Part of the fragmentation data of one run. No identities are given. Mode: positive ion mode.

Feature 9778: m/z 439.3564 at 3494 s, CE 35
- main peaks, 20-100%: 191.1612; 203.1283; 393.4412; 421.2954
- other peaks, 0-20%: 135.0112; 161.1168; 189.2255; 201.1884; 205.2618; 217.1026; 231.1616; 245.2725; 247.1126; 249.1093

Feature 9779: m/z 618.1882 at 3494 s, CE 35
- main peaks, 20-100%: 265.0077; 353.1112; 585.2957; 599.1620; 600.2770; 601.2193
- other peaks, 0-20%: 190.9911; 216.8630; 221.0036; 234.9026; 267.0305; 323.0079; 348.9813; 366.9814; 454.5214; 557.3815; 572.7315; 573.5204

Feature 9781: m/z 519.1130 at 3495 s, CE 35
- main peaks, 20-100%: 271.0345; 433.0583
- other peaks, 0-20%: 475.2222; 500.9748

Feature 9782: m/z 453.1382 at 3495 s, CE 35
- main peaks, 20-100%: 147.0268; 291.0361; 435.4669
- other peaks, 0-20%: 186.8516; 253.0471; 254.8887; 270.8777; 273.0280; 307.1258; 309.0655; 351.2882; 365.2686; 392.6566; 395.3328; 409.1856; 417.3349; 424.9554; 434.6852

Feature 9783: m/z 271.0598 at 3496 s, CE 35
- main peaks, 20-100%: 153.0070; 229.1098; 253.0933
- other peaks, 0-20%: 119.0717; 120.9702; 133.0641; 144.9805; 147.0239; 154.0073; 187.0427; 203.0001; 211.1634; 224.1090; 225.1804; 227.1545; 239.1810; 242.8885; 252.1768

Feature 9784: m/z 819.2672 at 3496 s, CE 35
- main peaks, 20-100%: 271.1281; 519.1976; 801.2675
- other peaks, 0-20%: 800.5774

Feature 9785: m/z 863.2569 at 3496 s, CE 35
- main peaks, 20-100%: 301.0491; 549.1710
- other peaks, 0-20%: 258.0795; 286.1530; 463.0918; 615.1900

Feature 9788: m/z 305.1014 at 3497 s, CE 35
- main peaks, 20-100%: 203.0088

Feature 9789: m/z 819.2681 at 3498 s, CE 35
- main peaks, 20-100%: 519.1266; 801.1470
- other peaks, 0-20%: 271.0952; 786.3336; 787.1370

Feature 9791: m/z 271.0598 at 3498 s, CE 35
- main peaks, 20-100%: 152.9863; 203.0836; 229.0129; 252.2022; 253.1025
- other peaks, 0-20%: 118.9699; 120.9817; 144.9086; 146.9991; 153.9093; 211.0359; 215.1749; 222.0008; 225.0909; 226.0746; 239.1351; 243.1789; 262.0610

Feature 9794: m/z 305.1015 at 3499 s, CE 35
- main peaks, 20-100%: 202.9813

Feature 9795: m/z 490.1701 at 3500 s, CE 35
- main peaks, 20-100%: 188.9922; 336.9863; 472.1945; 473.1778
- other peaks, 0-20%: 177.1333; 252.0788; 271.0287; 309.2255; 328.3836; 330.3936; 400.6701; 413.3699; 415.1720; 446.4948; 448.7691; 455.5011; 470.7221; 474.2416

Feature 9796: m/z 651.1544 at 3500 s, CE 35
- main peaks, 20-100%: 271.0858; 272.0652; 273.1422; 519.1471; 520.2584; 521.2081
- other peaks, 0-20%: 435.1250; 477.2906; 567.1857; 608.4449

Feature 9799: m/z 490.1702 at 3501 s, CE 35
- main peaks, 20-100%: 472.2766; 473.3033
- other peaks, 0-20%: 271.1875; 271.8831; 283.3438; 290.1622; 335.0627; 340.2701; 353.1766; 357.9416; 391.0111; 401.2168; 409.0662; 428.4399; 449.2675; 461.2911; 462.2652; 480.8151

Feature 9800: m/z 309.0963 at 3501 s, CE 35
- main peaks, 20-100%: 147.0368; 203.1317; 213.1149; 291.0460
- other peaks, 0-20%: 119.1467; 126.9723; 164.9634; 197.1430; 206.1032; 217.0932; 227.1064; 228.9919; 245.0974; 249.1151; 251.0792; 263.1146; 273.1194; 300.2005

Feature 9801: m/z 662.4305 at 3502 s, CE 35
- main peaks, 20-100%: 612.3463; 630.1503; 644.2072
- other peaks, 0-20%: 481.1379; 515.1898; 645.2296

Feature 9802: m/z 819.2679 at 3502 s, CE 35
- main peaks, 20-100%: 802.1171
- other peaks, 0-20%: 270.9935; 271.9770; 313.0122; 519.2442; 686.2594; 748.0816; 766.2892; 784.1471; 788.1263

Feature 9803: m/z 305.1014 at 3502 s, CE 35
- main peaks, 20-100%: 203.0874; 203.9808

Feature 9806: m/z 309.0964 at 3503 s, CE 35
- main peaks, 20-100%: 147.0431; 203.1357; 213.0931; 291.1140
- other peaks, 0-20%: 119.0048; 126.9600; 164.9620; 174.9669; 182.8990; 197.0217; 199.1574; 211.1938; 217.0591; 227.1684; 229.1021; 245.1201; 263.1158; 273.2994

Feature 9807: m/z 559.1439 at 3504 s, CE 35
- main peaks, 20-100%: 256.0709; 287.0640; 352.3177; 381.9348; 399.3451; 429.6885; 475.1448; 477.2100; 478.0311; 488.6635; 499.2491; 513.2785; 522.7323; 524.5257; 536.9011; 540.2021; 541.1961
- other peaks, 0-20%: 359.3038

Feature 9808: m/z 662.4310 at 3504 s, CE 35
- main peaks, 20-100%: 612.2364; 630.1430; 644.2332
- other peaks, 0-20%: 358.9321; 480.9821; 515.2286; 645.3303

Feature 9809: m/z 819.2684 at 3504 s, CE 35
- main peaks, 20-100%: 802.0975
- other peaks, 0-20%: 271.0990; 519.1874; 519.9694; 572.1974; 642.8237; 686.4628; 776.1655; 787.2443; 802.7008

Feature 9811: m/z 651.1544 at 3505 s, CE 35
- main peaks, 20-100%: 271.0923; 272.0855; 519.1628; 520.1849
- other peaks, 0-20%: 433.0661; 434.0773; 476.1205; 565.1716; 566.1507

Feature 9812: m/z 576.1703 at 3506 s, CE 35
- main peaks, 20-100%: 395.0123; 558.3281
- other peaks, 0-20%: 255.0024; 540.9794; 557.1924

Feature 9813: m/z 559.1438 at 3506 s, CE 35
- main peaks, 20-100%: 329.1927; 395.0690; 476.9772; 494.0671; 523.0915; 540.9843
- other peaks, 0-20%: 272.1214; 296.8809; 375.9705; 379.1071; 396.9608; 405.2162; 407.0424; 415.2463; 438.3004; 507.3324; 515.3482; 528.7820

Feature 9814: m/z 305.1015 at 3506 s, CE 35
- main peaks, 20-100%: 202.9887; 204.0037

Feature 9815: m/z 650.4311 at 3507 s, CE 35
- main peaks, 20-100%: 271.1063; 292.9700; 380.8831; 519.1010; 632.0923
- other peaks, 0-20%: 234.8567; 248.9288; 266.1609; 278.9034; 297.1249; 310.1682; 322.9154; 336.8085; 354.2975; 366.8513; 385.2379; 398.2863; 425.1266

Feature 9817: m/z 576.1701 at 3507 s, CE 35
- main peaks, 20-100%: 395.0070
- other peaks, 0-20%: 557.1417; 558.0329; 558.6334

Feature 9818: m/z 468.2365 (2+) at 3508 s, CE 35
- main peaks, 20-100%: 262.1414; 380.2404; 408.3949; 433.1818; 438.6554; 450.2281
- other peaks, 0-20%: 141.3042; 257.8260; 271.2990; 329.1536; 384.1428; 387.2263; 396.1646; 399.7712; 414.1741; 439.2979; 451.3633; 458.9872

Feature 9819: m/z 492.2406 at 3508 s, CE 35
- main peaks, 20-100%: 270.0916; 474.1793
- other peaks, 0-20%: 148.9883; 183.0800; 201.9303; 217.1759; 221.1198; 255.0675; 271.2169; 287.1473; 310.1326; 329.0577; 353.2493; 376.0942; 385.1205; 387.2926; 403.1511; 456.2234

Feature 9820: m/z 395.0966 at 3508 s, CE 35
- main peaks, 20-100%: 146.9641
- other peaks, 0-20%: 118.9960; 127.0398; 165.0107; 231.0243; 291.1595; 377.0365

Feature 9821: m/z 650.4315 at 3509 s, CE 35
- main peaks, 20-100%: 271.0784; 380.9852; 425.1899; 519.2333; 632.0486
- other peaks, 0-20%: 234.8066; 266.2222; 272.1317; 278.9756; 292.9693; 310.1179; 323.0350; 336.9811; 366.9831; 385.2122; 398.2532; 433.0330; 518.5173

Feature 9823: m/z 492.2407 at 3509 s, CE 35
- main peaks, 20-100%: 270.0089; 474.1591
- other peaks, 0-20%: 148.9988; 170.0609; 202.1056; 217.1694; 221.0944; 255.1878; 271.2186; 310.0483; 353.2654; 367.3053; 376.1284; 385.2243; 387.2147; 403.1532; 418.2051; 456.1659

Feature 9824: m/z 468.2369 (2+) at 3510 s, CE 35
- main peaks, 20-100%: 262.0312; 387.4865; 424.0531; 438.3469; 439.7704; 450.2474
- other peaks, 0-20%: 192.9281; 306.3571; 386.7461; 396.2290; 408.3741; 409.1691; 410.8052; 422.2393; 431.0910; 432.4580; 453.0780; 540.8795

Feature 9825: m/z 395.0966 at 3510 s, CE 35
- main peaks, 20-100%: 146.9422
- other peaks, 0-20%: 119.0048; 127.0255; 164.9574; 231.1031; 291.1831; 377.1893

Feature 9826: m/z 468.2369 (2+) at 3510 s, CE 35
- main peaks, 20-100%: 387.2965; 773.4209
- other peaks, 0-20%: 262.0603; 311.3539; 388.4169; 409.5171; 425.4329; 441.2467; 450.3823; 451.3018; 459.2661; 541.2405

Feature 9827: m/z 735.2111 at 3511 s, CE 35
- main peaks, 20-100%: 271.0405; 519.0773
- other peaks, 0-20%: 433.0676; 475.1331; 487.1832; 649.1464

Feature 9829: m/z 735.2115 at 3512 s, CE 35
- main peaks, 20-100%: 271.0648; 519.1196
- other peaks, 0-20%: 433.1654; 475.1739; 649.1963

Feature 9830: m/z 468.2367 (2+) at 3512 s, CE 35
- main peaks, 20-100%: 387.2362; 773.3491
- other peaks, 0-20%: 262.2100; 441.1101; 450.3380; 451.2546; 459.2343; 541.2470

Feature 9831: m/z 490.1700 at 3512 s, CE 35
- main peaks, 20-100%: 252.0941; 257.2181; 287.0292; 426.7614; 446.4181; 447.3754; 473.0368; 474.3606
- other peaks, 0-20%: 273.2551; 281.0746; 357.2839; 370.0615; 373.2507; 411.1658; 417.2298; 431.3195; 445.2945; 455.3369

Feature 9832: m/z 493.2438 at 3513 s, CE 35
- main peaks, 20-100%: 475.2120
- other peaks, 0-20%: 148.9747; 150.0858; 202.0169; 221.0280; 222.0970; 256.1916; 270.0328; 271.0985; 309.9909; 311.1164; 354.2998; 377.2183; 386.2684; 388.3597; 404.2524; 411.0766; 457.2812

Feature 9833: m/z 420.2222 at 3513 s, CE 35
- main peaks, 20-100%: 137.1330; 248.9582; 283.9471; 402.2526
- other peaks, 0-20%: 154.1169; 216.2455; 230.9544; 248.1714; 294.2331; 319.1470; 330.7769; 357.1203; 358.3085; 359.3452; 375.2212; 384.2729; 403.1994; 406.2185

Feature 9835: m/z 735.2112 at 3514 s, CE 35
- main peaks, 20-100%: 271.0413; 272.1776; 519.1000
- other peaks, 0-20%: 433.1022; 475.2406; 487.1926; 520.1151; 649.0873; 650.1087

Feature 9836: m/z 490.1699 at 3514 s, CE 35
- main peaks, 20-100%: 473.2420
- other peaks, 0-20%: 189.0587; 257.0772; 262.1646; 301.2358; 310.3539; 370.0171; 386.3429; 404.2794; 405.2022; 409.2709; 412.6654; 415.2274; 429.1131; 446.0428; 447.1915; 449.4861; 455.3434

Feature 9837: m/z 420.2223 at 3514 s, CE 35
- main peaks, 20-100%: 137.0379; 231.0183; 248.8898; 284.0586; 402.2878
- other peaks, 0-20%: 154.0483; 248.2731; 265.9958; 286.2236; 299.1380; 309.0035; 319.0780; 323.2592; 366.9937; 375.1768; 376.0025; 385.0775; 391.8011

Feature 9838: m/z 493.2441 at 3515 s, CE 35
- main peaks, 20-100%: 475.2083
- other peaks, 0-20%: 149.0965; 150.0248; 201.9662; 221.1015; 222.1465; 256.1661; 270.1183; 271.1390; 310.1038; 311.1498; 353.8821; 377.1498; 385.1363; 386.2365; 388.2438; 404.1835; 457.3934

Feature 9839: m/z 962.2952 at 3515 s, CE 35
- main peaks, 20-100%: 431.2673; 476.9635; 678.3572; 715.5599; 844.7372; 884.5909; 917.6307
- other peaks, 0-20%: 386.3394; 658.6061; 786.7631

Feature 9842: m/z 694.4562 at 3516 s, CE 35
- main peaks, 20-100%: 278.8651; 292.9776; 310.1183; 322.9529; 337.2419; 354.2499; 366.9909; 381.0282; 385.1163; 398.1620; 411.0103; 425.0905; 442.3299; 468.9049; 676.1002
- other peaks, 0-20%: 309.1334; 341.1080; 658.1935

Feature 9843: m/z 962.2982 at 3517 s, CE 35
- main peaks, 20-100%: 356.9736; 404.4186; 520.1886; 530.4036; 659.3868; 775.3970; 800.5396; 826.4043; 827.6738; 868.2263; 886.4171; 896.4830; 900.7492; 904.8517; 943.1491; 944.3423

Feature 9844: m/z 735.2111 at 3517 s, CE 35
- main peaks, 20-100%: 271.0830; 272.0655; 273.0214; 519.1205; 520.1503; 521.1202
- other peaks, 0-20%: 433.0121; 434.0571; 488.2860; 489.1912; 650.2519; 651.2116; 719.2181

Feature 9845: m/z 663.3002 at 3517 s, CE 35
- main peaks, 20-100%: 631.2770
- other peaks, 0-20%: 401.1458; 448.2780; 474.2275; 492.0087; 506.1265; 587.2657; 595.2950; 613.1522; 627.2410; 645.2201

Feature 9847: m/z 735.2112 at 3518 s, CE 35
- main peaks, 20-100%: 271.0770; 272.0866; 273.0754; 519.0954; 520.1586; 521.0977
- other peaks, 0-20%: 433.1700; 434.1962; 476.1555; 489.1549; 650.2510; 651.2407; 719.2232

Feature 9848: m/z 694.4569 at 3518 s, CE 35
- main peaks, 20-100%: 235.0119; 278.9618; 293.0180; 310.1581; 322.9222; 337.0379; 341.3315; 366.8714; 380.9316; 385.2649; 398.1274; 424.9883; 429.2802; 442.2468; 468.9506; 676.1597
- other peaks, 0-20%: 309.2167; 354.2776

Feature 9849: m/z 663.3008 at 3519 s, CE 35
- main peaks, 20-100%: 631.2385
- other peaks, 0-20%: 401.1396; 448.1838; 474.2219; 492.0323; 506.1318; 587.3120; 595.2506; 603.1927; 613.3010; 627.2441; 645.1469

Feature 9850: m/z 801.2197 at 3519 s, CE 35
- main peaks, 20-100%: 301.1608
- other peaks, 0-20%: 271.0735; 286.1447

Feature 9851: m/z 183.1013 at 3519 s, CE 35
- main peaks, 20-100%: 146.9568; 164.9385
- other peaks, 0-20%: 98.9796; 129.0112

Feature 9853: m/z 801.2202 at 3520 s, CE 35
- main peaks, 20-100%: 301.0637
- other peaks, 0-20%: 271.1098; 286.1978

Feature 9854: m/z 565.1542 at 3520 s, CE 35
- main peaks, 20-100%: 271.0912; 433.0590
- other peaks, 0-20%: 403.1204

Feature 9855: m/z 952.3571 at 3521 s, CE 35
- main peaks, 20-100%: 553.8926; 634.3948; 642.6411; 668.3669; 683.8489; 775.9186; 787.8886; 819.5120; 823.1440; 898.5773; 934.3168
- other peaks, 0-20%: 518.9764; 664.0790; 773.7077; 801.5857; 907.8397; 916.9421

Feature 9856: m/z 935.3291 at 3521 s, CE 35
- main peaks, 20-100%: 773.4785
- other peaks, 0-20%: 302.9540; 449.3013; 597.0054; 600.5257; 608.6616; 618.5974; 652.4653; 666.5549; 684.5060; 687.5040; 729.2722; 797.3237; 802.7513; 814.0536; 884.2947; 891.6063; 917.3029

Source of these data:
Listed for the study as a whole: Petroselinum crispum, blank sample
Instrument: LTQ-FT (Thermo Fisher Scientific)
Sample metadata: cultivar: Paramount; organism: Petroselinum crispum; tissue: shoot; treatment: greenhouse grown
Data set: LC-MS analysis of parsley
